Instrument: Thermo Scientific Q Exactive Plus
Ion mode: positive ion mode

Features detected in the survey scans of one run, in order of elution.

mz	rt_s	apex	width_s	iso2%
531.3098	686	4.4e5	6	-
533.2926	686	3.9e5	7	-
566.0923	687	1.8e6	7	-
565.8412	687	1.6e6	6	-
554.8349	687	1.4e6	7	-
512.2670	687	1.2e6	3	-
511.0595	687	9.5e5	3	-
635.7002	687	8.8e5	8	-
510.8086	687	8.5e5	4	-
694.7363	687	7.7e5	7	-
733.7682	687	7.4e5	3	-
748.4432	687	6.7e5	4	-
548.8142	687	5.1e5	6	-
550.8289	687	5.1e5	6	-
416.2463	687	4.5e5	8	-
709.7458	687	3.9e5	6	-
577.0987	688	1.8e6	6	-
521.8152	688	1.2e6	3	-
522.0659	688	9.3e5	3	-
650.3751	688	7.3e5	7	-
709.0771	688	6.4e5	6	-
723.7526	688	4.9e5	6	-
763.1188	688	4.4e5	4	-
517.5589	688	3.9e5	5	-
450.3210	688	2.4e6	3	-
432.3104	688	2.3e6	3	-
414.2999	688	1.1e6	3	-
533.0725	688	1.0e6	6	-
532.8217	688	1.0e6	3	-
665.0509	688	7.3e5	8	-
599.6130	688	5.8e5	5	-
586.0912	688	5.0e5	5	-
687.3864	688	4.9e5	7	-
528.5654	688	4.6e5	4	-
579.5925	688	4.4e5	6	-
777.7942	688	4.1e5	4	-
665.7201	688	4.0e5	6	-
503.5479	688	4.0e5	3	-
610.1182	689	1.7e6	6	-
544.0790	689	1.3e6	7	-
